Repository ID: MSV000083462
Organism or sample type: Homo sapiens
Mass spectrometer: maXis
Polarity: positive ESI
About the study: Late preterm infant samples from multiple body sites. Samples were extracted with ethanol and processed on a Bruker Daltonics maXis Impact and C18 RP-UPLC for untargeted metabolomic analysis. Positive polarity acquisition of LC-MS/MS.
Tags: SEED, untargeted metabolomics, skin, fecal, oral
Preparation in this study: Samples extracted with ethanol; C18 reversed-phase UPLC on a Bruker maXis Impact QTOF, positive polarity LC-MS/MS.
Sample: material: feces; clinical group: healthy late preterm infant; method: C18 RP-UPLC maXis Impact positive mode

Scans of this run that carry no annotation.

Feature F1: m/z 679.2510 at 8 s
m/z (Th),Abund
337.104,0.51
338.108,0.11
365.135,1.00
366.139,0.18
367.146,0.03

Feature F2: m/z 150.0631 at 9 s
m/z (Th),Abund
77.039,0.16
95.049,0.36
99.004,0.03
105.035,1.00
106.039,0.10

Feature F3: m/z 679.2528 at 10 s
m/z (Th),Abund
337.105,0.56
338.109,0.13
339.113,0.02
365.137,1.00
366.138,0.23
367.139,0.02
622.028,0.02

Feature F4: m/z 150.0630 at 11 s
m/z (Th),Abund
77.040,0.21
95.049,0.27
99.006,0.04
105.035,1.00
106.042,0.06

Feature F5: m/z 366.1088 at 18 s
m/z (Th),Abund
97.028,0.03
143.018,0.02
161.029,0.03
169.036,0.02
184.055,0.03
185.042,0.16
203.053,0.58
204.056,0.06
205.040,0.02
223.067,0.02
265.076,0.05
305.086,0.05
317.083,0.09
318.086,0.03
347.095,1.00
348.098,0.16
349.099,0.02
366.109,0.40

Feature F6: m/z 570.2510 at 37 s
m/z (Th),Abund
96.046,0.23
144.066,0.24
166.086,0.12
179.080,0.12
187.106,0.12
197.096,0.10
212.091,0.30
229.118,0.23
306.140,0.10
307.129,0.18
324.156,1.00
325.152,0.22
337.106,0.17
337.139,0.24
354.168,0.50
355.165,0.14
372.174,0.26
373.157,0.09

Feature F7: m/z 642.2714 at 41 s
m/z (Th),Abund
149.060,0.09
164.108,0.08
194.118,0.08
196.131,0.10
230.136,0.08
279.135,0.14
283.092,0.14
307.130,0.14
318.164,0.08
319.128,0.11
396.176,1.00
397.178,0.23
408.176,0.37
409.180,0.08
426.187,0.31
427.189,0.08
444.196,0.10
462.206,0.14

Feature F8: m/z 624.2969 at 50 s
m/z (Th),Abund
477.988,0.04
540.005,0.10
558.016,0.03
622.029,1.00

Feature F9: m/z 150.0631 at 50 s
m/z (Th),Abund
77.039,0.23
95.050,0.28
96.054,0.03
105.035,1.00
106.039,0.11
150.059,0.04

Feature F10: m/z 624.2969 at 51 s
m/z (Th),Abund
393.970,0.02
475.993,0.02
477.989,0.04
540.005,0.11
558.016,0.04
622.029,1.00

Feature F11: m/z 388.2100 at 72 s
m/z (Th),Abund
116.070,0.09
128.108,0.11
130.086,0.06
149.060,0.06
156.104,0.07
164.108,0.09
170.116,0.10
180.102,0.05
212.129,0.17
229.154,0.05
230.138,1.00
233.075,0.08
242.101,0.05
248.145,0.05
307.162,0.18
308.171,0.04
355.186,0.15
372.217,0.10

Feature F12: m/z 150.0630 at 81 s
m/z (Th),Abund
77.040,0.28
81.036,0.05
95.050,0.34
105.035,1.00
106.037,0.05

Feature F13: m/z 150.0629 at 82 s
m/z (Th),Abund
77.039,0.27
95.050,0.39
96.054,0.04
105.036,1.00
106.040,0.09

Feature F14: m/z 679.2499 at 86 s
m/z (Th),Abund
164.107,0.02
196.136,0.02
243.099,0.02
277.188,0.03
337.105,0.55
338.107,0.13
365.134,1.00
366.139,0.25
367.144,0.04
438.225,0.07
468.233,0.04

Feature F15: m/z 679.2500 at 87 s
m/z (Th),Abund
139.040,0.04
277.193,0.03
337.103,0.51
338.107,0.14
365.073,0.03
365.136,1.00
366.137,0.30
367.139,0.03
438.221,0.06
468.234,0.03
622.029,0.02

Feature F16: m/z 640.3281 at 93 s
m/z (Th),Abund
164.106,0.11
194.119,0.06
196.131,0.07
230.137,0.09
277.190,0.44
278.190,0.11
281.151,0.13
305.188,0.28
306.188,0.06
307.199,0.15
326.035,0.09
335.196,0.11
365.136,0.09
392.192,0.06
394.232,1.00
395.235,0.23
406.231,0.12
424.245,0.34

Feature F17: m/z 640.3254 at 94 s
m/z (Th),Abund
164.107,0.16
196.133,0.11
227.175,0.08
230.137,0.17
277.191,0.65
278.196,0.13
281.150,0.14
305.187,0.34
306.185,0.09
307.201,0.22
335.195,0.09
365.134,0.08
392.190,0.11
394.232,1.00
395.238,0.21
406.232,0.10
424.245,0.35
425.246,0.09

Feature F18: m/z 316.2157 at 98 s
m/z (Th),Abund
86.097,0.10
105.034,0.42
106.038,0.03
115.039,0.03
149.059,1.00
150.063,0.12
159.067,0.08
176.093,0.04
199.179,0.02
216.123,0.16
316.211,0.04

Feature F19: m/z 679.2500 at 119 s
m/z (Th),Abund
337.103,0.50
338.105,0.09
365.135,1.00
366.140,0.20
367.142,0.03
467.192,0.02

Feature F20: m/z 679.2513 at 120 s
m/z (Th),Abund
337.104,0.51
338.106,0.13
365.135,1.00
366.138,0.18
367.139,0.03

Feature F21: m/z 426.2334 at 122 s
m/z (Th),Abund
125.107,1.00
133.060,0.08
153.102,0.80
154.107,0.11
180.989,0.07
181.096,0.99
182.100,0.13
183.114,0.08
229.121,0.05
247.129,0.05
265.141,0.09

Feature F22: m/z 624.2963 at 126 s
m/z (Th),Abund
235.143,0.02
263.138,0.02
378.201,0.02
475.992,0.02
477.987,0.04
540.004,0.11
558.015,0.04
622.028,1.00

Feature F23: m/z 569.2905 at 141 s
m/z (Th),Abund
86.098,0.03
164.107,0.12
186.112,0.02
196.133,0.14
210.113,0.07
212.127,0.03
230.137,0.06
245.185,0.10
277.190,0.06
323.196,1.00
324.199,0.21
325.205,0.03
353.206,0.13
354.209,0.02
371.217,0.13
372.219,0.03
389.227,0.09
533.269,0.05

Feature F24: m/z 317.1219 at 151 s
m/z (Th),Abund
105.034,0.37
149.060,1.00
150.063,0.12
152.046,0.07
166.062,0.05
167.069,0.12
178.062,0.15
179.033,0.08
181.085,0.05
182.057,0.29
185.080,0.05
194.057,0.35
195.063,0.05
197.080,0.27
209.080,0.12
220.072,0.05
235.096,0.05
263.090,0.05

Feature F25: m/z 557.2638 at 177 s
m/z (Th),Abund
116.071,0.05
130.098,0.02
158.092,0.07
175.119,1.00
176.120,0.05
213.124,0.03
284.200,0.08
337.103,0.02
382.168,0.06
441.284,0.14
442.290,0.03
459.296,0.29
460.300,0.10
477.307,0.09
478.307,0.04
539.251,0.13
540.257,0.04
557.264,0.46

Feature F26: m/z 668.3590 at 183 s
m/z (Th),Abund
196.133,0.22
199.180,0.09
227.175,0.08
230.138,0.11
277.190,0.56
278.193,0.08
279.205,0.08
305.185,0.29
307.200,0.21
309.181,0.09
317.185,0.09
325.211,0.11
335.195,0.16
422.265,1.00
423.267,0.27
434.264,0.21
452.274,0.46
453.279,0.14

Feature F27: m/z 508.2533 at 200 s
m/z (Th),Abund
84.046,0.03
126.055,0.23
138.055,0.15
144.065,0.03
168.067,0.07
177.165,0.04
181.049,0.07
186.076,0.05
197.129,0.02
204.086,0.15
213.124,0.02
265.141,0.05
267.104,0.02
267.156,1.00
268.161,0.10

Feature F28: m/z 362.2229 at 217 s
m/z (Th),Abund
89.060,0.13
105.034,0.23
163.076,0.27
181.050,0.11
199.122,0.18
200.094,0.19
213.103,0.15
214.109,0.12
227.118,0.11
228.091,0.13
241.095,0.15
255.112,0.57
273.123,1.00
274.125,0.25
283.108,0.32
284.114,0.10
301.118,0.52
302.119,0.11

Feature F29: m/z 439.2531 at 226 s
m/z (Th),Abund
73.030,0.14
80.055,0.12
87.046,0.12
89.060,0.94
102.069,0.23
111.074,0.06
124.081,0.13
131.071,0.06
133.086,1.00
134.090,0.07
144.077,0.08
146.095,0.06
155.099,0.05
166.088,0.04
177.112,0.35
221.138,0.05
233.078,0.25
344.222,0.05

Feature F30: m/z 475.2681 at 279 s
m/z (Th),Abund
105.034,0.25
107.087,0.03
117.091,0.09
133.100,0.03
145.101,0.03
147.117,0.03
161.134,0.04
163.075,1.00
164.078,0.08
189.128,0.03
239.127,0.35
240.131,0.04
255.210,0.04
281.225,0.15
299.237,0.14
300.238,0.03
356.295,0.07
357.298,0.03

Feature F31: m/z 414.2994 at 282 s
m/z (Th),Abund
85.029,0.38
105.071,0.33
107.086,0.57
119.086,0.40
121.101,0.37
131.085,0.36
133.102,0.71
135.117,0.58
145.103,0.37
147.117,0.70
149.132,0.55
159.116,0.52
161.133,0.47
189.164,0.54
215.180,0.48
235.168,1.00
321.257,0.72
339.269,0.89

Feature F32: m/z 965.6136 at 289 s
m/z (Th),Abund
319.241,0.02
337.252,0.17
338.256,0.05
412.285,1.00
413.288,0.26
414.292,0.05
430.295,0.69
431.298,0.21
432.302,0.04
448.306,0.30
449.309,0.07
464.283,0.42
465.286,0.11
466.317,0.33
467.320,0.08
468.321,0.02
482.292,0.05
538.251,0.02

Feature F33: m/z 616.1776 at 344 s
m/z (Th),Abund
227.127,0.01
415.970,0.01
425.186,0.02
475.998,0.01
477.986,0.01
498.152,0.01
540.007,0.02
555.169,0.02
556.173,0.01
557.073,0.01
557.164,0.26
558.015,0.01
558.168,0.11
559.173,0.02
560.175,0.01
613.292,0.02
614.181,0.06
616.178,1.00

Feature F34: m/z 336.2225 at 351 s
m/z (Th),Abund
91.054,0.09
135.116,0.09
149.061,0.19
151.115,0.08
177.127,0.09
195.100,0.09
215.022,0.10
251.107,0.09
276.234,0.28
294.243,0.40
336.223,1.00

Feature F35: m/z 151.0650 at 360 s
m/z (Th),Abund
77.040,0.27
78.043,0.03
95.050,0.33
96.053,0.04
105.036,1.00
106.039,0.16
149.060,0.19

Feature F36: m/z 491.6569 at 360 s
m/z (Th),Abund
105.034,0.40
106.037,0.03
149.060,0.63
150.064,0.07
179.002,0.04
197.012,0.07
215.023,0.11
267.054,0.06
285.065,0.09
334.097,1.00
335.100,0.13
336.095,0.03
345.064,0.03
371.081,0.13
372.084,0.03
389.091,0.09
475.107,0.29
476.110,0.09

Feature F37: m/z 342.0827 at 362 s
m/z (Th),Abund
77.040,0.04
95.050,0.05
105.034,1.00
106.037,0.06
149.060,0.63
150.065,0.08
150.984,0.21
163.076,0.09
168.995,0.08
177.000,0.05
194.975,0.05
195.011,0.08
212.985,0.16
220.989,0.04
230.995,0.08
239.001,0.22
265.013,0.06
283.027,0.20

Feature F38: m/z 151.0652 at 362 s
m/z (Th),Abund
77.040,0.28
78.044,0.03
95.050,0.36
96.053,0.04
105.036,1.00
106.039,0.16
149.060,0.18

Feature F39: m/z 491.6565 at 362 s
m/z (Th),Abund
105.034,0.43
106.037,0.04
149.060,0.66
150.064,0.07
179.002,0.04
197.013,0.08
215.023,0.11
267.054,0.06
273.079,0.03
285.065,0.09
334.097,1.00
335.100,0.13
345.065,0.04
371.080,0.13
372.083,0.03
389.091,0.09
475.107,0.29
476.110,0.08

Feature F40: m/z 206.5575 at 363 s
m/z (Th),Abund
56.967,0.05
77.040,0.15
95.051,0.30
105.034,1.00
149.063,0.05
150.984,0.15
151.984,0.05
160.992,0.22
168.995,0.05
179.001,0.34
197.013,0.85

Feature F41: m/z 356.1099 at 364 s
m/z (Th),Abund
77.040,0.02
95.049,0.03
105.034,0.45
119.050,0.14
149.060,1.00
150.064,0.04
179.002,0.02
197.013,0.06
215.022,0.12
267.055,0.03
285.064,0.03
291.232,0.02
311.080,0.03

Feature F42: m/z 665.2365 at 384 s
m/z (Th),Abund
125.096,0.03
184.071,0.03
333.204,0.08
334.207,0.06
335.218,0.04
337.105,0.80
337.236,0.03
338.108,0.19
349.184,0.03
351.120,1.00
352.123,0.33
353.125,0.04
353.229,0.02
365.140,0.02
367.178,0.06
385.192,0.03
622.034,0.03
663.427,0.22

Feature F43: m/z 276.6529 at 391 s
m/z (Th),Abund
81.072,0.23
86.098,0.13
91.054,0.11
95.088,0.30
104.107,0.52
131.003,0.31
136.935,0.22
139.033,0.13
149.013,0.17
154.941,0.22
172.953,0.19
180.957,0.14
184.073,1.00
188.922,0.11
190.962,0.19
216.978,0.46
228.979,0.18
256.004,0.16

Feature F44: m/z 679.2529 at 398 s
m/z (Th),Abund
333.204,0.06
334.204,0.03
335.218,0.06
337.105,1.00
338.109,0.20
339.111,0.02
365.137,0.74
366.139,0.18
367.142,0.03
676.402,0.06
676.910,0.04
677.412,0.03

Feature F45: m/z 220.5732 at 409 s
m/z (Th),Abund
56.969,0.03
77.041,0.09
95.050,0.06
105.034,1.00
106.038,0.08
148.997,0.03
150.983,0.21
151.986,0.03
160.991,0.11
163.078,0.05
165.996,0.04
168.996,0.08
179.002,0.26
197.012,0.49
198.014,0.04
215.023,0.81
216.025,0.05

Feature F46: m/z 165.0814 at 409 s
m/z (Th),Abund
77.040,0.25
78.044,0.03
95.050,0.34
96.053,0.03
105.036,1.00
106.039,0.16

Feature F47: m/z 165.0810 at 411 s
m/z (Th),Abund
77.040,0.36
78.043,0.03
95.050,0.39
105.036,1.00
106.041,0.15
163.074,0.05

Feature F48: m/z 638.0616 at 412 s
m/z (Th),Abund
89.061,0.16
102.068,0.07
121.065,0.10
124.081,0.08
133.086,0.29
144.077,0.10
166.090,0.08
177.112,0.17
247.207,0.17
291.229,0.08
319.195,0.17
337.103,0.07
337.205,1.00
338.208,0.21
355.216,0.43
356.219,0.10
451.228,0.09
495.259,0.07

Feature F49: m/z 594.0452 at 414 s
m/z (Th),Abund
85.103,0.14
87.046,0.17
89.061,0.58
102.071,0.17
121.067,0.44
124.083,0.18
133.088,1.00
144.080,0.35
147.082,0.21
165.093,0.16
166.093,0.27
177.114,0.50
247.208,0.53
291.235,0.27
407.207,0.28
451.237,0.37
495.264,0.21
592.356,0.16

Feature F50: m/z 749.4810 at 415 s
m/z (Th),Abund
89.063,0.45
121.068,0.21
124.085,0.17
133.090,1.00
144.081,0.31
147.084,0.15
165.095,0.20
166.095,0.24
177.117,0.51
188.108,0.16
247.212,0.60
291.239,0.47
407.215,0.20
451.240,0.24
495.268,0.18
746.458,0.40
746.965,0.40
747.475,0.23

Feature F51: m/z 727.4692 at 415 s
m/z (Th),Abund
89.063,0.50
102.071,0.13
121.068,0.26
124.084,0.16
133.089,1.00
144.081,0.27
147.084,0.16
165.095,0.20
166.095,0.20
177.117,0.49
247.212,0.62
248.215,0.14
291.239,0.48
407.214,0.19
451.242,0.22
724.446,0.47
724.951,0.41
725.454,0.22

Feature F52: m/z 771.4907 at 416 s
m/z (Th),Abund
89.063,0.09
121.068,0.03
133.089,0.17
144.081,0.06
165.096,0.02
166.095,0.06
177.117,0.09
188.109,0.04
221.143,0.03
247.211,0.10
291.239,0.09
407.214,0.04
451.241,0.05
495.268,0.03
768.472,0.07
768.984,0.08
769.493,0.05
771.483,1.00

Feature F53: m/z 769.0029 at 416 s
m/z (Th),Abund
89.063,0.55
121.068,0.21
124.085,0.14
133.089,1.00
144.081,0.29
147.085,0.14
155.104,0.12
165.095,0.22
166.095,0.25
177.117,0.60
188.108,0.17
221.143,0.16
247.212,0.63
291.239,0.55
292.244,0.11
407.215,0.19
451.241,0.20
495.269,0.15

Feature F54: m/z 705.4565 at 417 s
m/z (Th),Abund
89.063,0.59
121.068,0.32
124.085,0.19
133.090,1.00
144.081,0.26
147.085,0.18
165.096,0.18
166.096,0.22
177.117,0.50
247.213,0.61
291.241,0.43
365.146,0.17
407.216,0.20
451.243,0.21
495.270,0.18
702.435,0.63
702.940,0.50
703.442,0.23

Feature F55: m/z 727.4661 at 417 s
m/z (Th),Abund
89.063,0.07
121.069,0.03
124.085,0.02
133.090,0.14
144.081,0.05
165.096,0.02
166.096,0.04
177.117,0.07
188.109,0.02
247.213,0.09
291.240,0.07
407.215,0.03
451.243,0.04
495.271,0.02
724.449,0.08
724.953,0.07
725.458,0.03
727.459,1.00

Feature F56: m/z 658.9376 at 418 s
m/z (Th),Abund
89.063,0.58
102.071,0.12
121.068,0.39
124.085,0.17
133.090,1.00
144.082,0.28
147.085,0.19
165.096,0.21
166.096,0.22
177.118,0.56
188.109,0.13
221.146,0.16
247.213,0.65
248.217,0.11
291.241,0.49
407.216,0.22
451.244,0.25
495.274,0.17

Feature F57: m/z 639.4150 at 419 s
m/z (Th),Abund
89.063,0.54
102.072,0.14
121.069,0.30
124.086,0.15
133.090,0.83
144.081,0.24
147.085,0.19
165.096,0.18
166.096,0.19
177.118,0.49
247.214,0.61
291.241,0.37
407.217,0.23
451.244,0.21
495.273,0.17
636.395,1.00
636.896,0.63
637.399,0.32

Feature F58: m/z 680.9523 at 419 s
m/z (Th),Abund
89.063,0.55
121.069,0.29
133.090,1.00
144.082,0.29
147.085,0.18
149.100,0.14
165.096,0.22
166.095,0.26
177.118,0.48
188.109,0.15
221.144,0.16
247.213,0.71
291.241,0.45
337.113,0.17
365.147,0.46
407.216,0.20
451.244,0.21
495.270,0.18

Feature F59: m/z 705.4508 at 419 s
m/z (Th),Abund
89.063,0.07
121.068,0.04
133.090,0.13
144.082,0.04
147.085,0.03
149.101,0.02
166.096,0.04
177.118,0.07
247.213,0.07
291.240,0.05
365.148,0.04
407.217,0.04
451.243,0.03
495.274,0.02
702.437,0.08
702.941,0.07
703.442,0.04
705.446,1.00

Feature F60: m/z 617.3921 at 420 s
m/z (Th),Abund
89.063,0.06
121.068,0.05
133.090,0.09
144.081,0.03
177.117,0.04
247.212,0.07
291.240,0.04
393.981,0.02
407.216,0.02
451.243,0.03
476.006,0.03
478.002,0.05
540.020,0.11
558.032,0.05
614.379,0.14
614.882,0.08
615.380,0.04
617.388,1.00

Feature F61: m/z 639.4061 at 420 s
m/z (Th),Abund
89.063,0.06
121.068,0.04
133.090,0.09
144.081,0.03
147.085,0.02
165.095,0.02
166.095,0.02
177.117,0.05
221.144,0.02
247.212,0.07
291.239,0.04
407.215,0.03
451.242,0.03
495.271,0.02
636.392,0.12
636.895,0.07
637.395,0.04
639.402,1.00

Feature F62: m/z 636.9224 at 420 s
m/z (Th),Abund
89.063,0.63
121.068,0.39
133.090,1.00
144.081,0.32
147.085,0.23
165.095,0.24
166.095,0.33
177.117,0.58
188.108,0.17
221.144,0.18
247.212,0.75
291.239,0.53
337.113,0.72
338.117,0.31
407.218,0.28
451.243,0.27
495.270,0.23
633.435,0.27

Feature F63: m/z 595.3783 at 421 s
m/z (Th),Abund
89.063,0.05
121.069,0.05
133.090,0.09
144.082,0.03
147.085,0.02
165.096,0.02
177.117,0.04
247.213,0.06
279.239,0.03
291.240,0.03
297.250,0.02
407.216,0.03
451.242,0.03
495.270,0.02
592.365,0.12
592.867,0.09
593.368,0.04
595.374,1.00

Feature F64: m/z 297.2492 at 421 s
m/z (Th),Abund
67.058,0.08
79.057,0.07
81.073,0.27
83.089,0.06
93.073,0.11
95.089,0.38
107.089,0.11
109.104,0.23
113.063,0.06
121.105,0.09
123.120,0.07
127.115,0.08
135.121,0.14
137.136,0.06
155.147,0.24
169.126,1.00
170.130,0.10
279.238,0.07

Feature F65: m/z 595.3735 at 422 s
m/z (Th),Abund
89.063,0.06
121.068,0.06
133.089,0.09
144.080,0.04
147.084,0.02
166.094,0.02
169.126,0.02
177.117,0.05
247.211,0.05
279.239,0.05
291.239,0.03
297.247,0.03
407.212,0.03
451.240,0.04
592.363,0.13
592.865,0.07
593.368,0.03
595.372,1.00

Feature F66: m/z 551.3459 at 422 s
m/z (Th),Abund
85.105,0.02
89.063,0.07
121.068,0.06
133.089,0.10
144.080,0.02
147.084,0.02
165.095,0.02
166.095,0.02
177.117,0.04
247.211,0.06
291.241,0.02
407.211,0.03
451.242,0.03
495.268,0.02
548.335,0.12
548.839,0.10
549.340,0.04
551.345,1.00

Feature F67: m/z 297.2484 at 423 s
m/z (Th),Abund
67.057,0.09
79.058,0.07
81.073,0.32
93.072,0.11
95.088,0.46
107.088,0.08
109.104,0.29
121.104,0.11
135.121,0.12
137.135,0.07
155.147,0.17
169.126,0.70
169.162,0.33
170.129,0.07
183.142,1.00
184.145,0.10
251.242,0.20
279.239,0.08

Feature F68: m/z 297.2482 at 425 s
m/z (Th),Abund
67.057,0.05
79.057,0.06
81.073,0.18
83.088,0.07
93.072,0.11
95.088,0.32
97.105,0.04
107.088,0.09
109.104,0.17
113.062,0.05
121.103,0.11
135.120,0.14
141.131,0.05
153.131,0.20
169.162,0.32
183.142,1.00
184.145,0.10
251.242,0.17

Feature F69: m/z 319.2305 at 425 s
m/z (Th),Abund
105.037,0.05
121.104,0.05
149.063,0.08
150.065,0.08
151.068,0.05
169.163,0.06
173.051,0.05
183.141,0.07
217.078,0.05
271.163,0.05
317.210,0.06
319.230,1.00

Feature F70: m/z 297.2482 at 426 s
m/z (Th),Abund
67.057,0.10
69.073,0.12
79.057,0.17
81.073,0.31
83.051,0.14
83.088,0.24
93.073,0.41
95.088,0.50
97.067,0.17
107.088,0.40
109.104,0.30
121.104,0.28
135.119,0.48
149.136,0.10
153.130,1.00
169.162,0.28
183.142,0.90
251.241,0.22

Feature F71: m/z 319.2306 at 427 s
m/z (Th),Abund
85.102,0.05
95.090,0.08
105.034,0.06
131.002,0.06
149.063,0.10
150.068,0.08
151.066,0.06
165.068,0.06
273.105,0.06
303.191,0.09
317.204,0.08
319.232,1.00

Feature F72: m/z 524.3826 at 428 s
m/z (Th),Abund
86.099,0.04
104.110,0.25
125.003,0.06
184.077,1.00
185.081,0.06
258.115,0.03
341.311,0.06
506.370,0.04
524.383,0.21

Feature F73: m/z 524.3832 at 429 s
m/z (Th),Abund
86.099,0.04
104.110,0.26
125.003,0.06
184.077,1.00
185.081,0.07
258.115,0.03
341.313,0.07
506.372,0.04
524.383,0.21

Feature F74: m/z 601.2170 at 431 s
m/z (Th),Abund
89.063,0.03
105.038,0.01
133.090,0.03
144.081,0.01
149.063,0.01
163.079,0.01
177.115,0.02
233.083,0.23
234.087,0.03
261.115,0.01
261.226,0.01
365.142,0.01
381.102,0.25
382.105,0.06
479.177,0.07
480.179,0.02
599.369,0.02
601.217,1.00
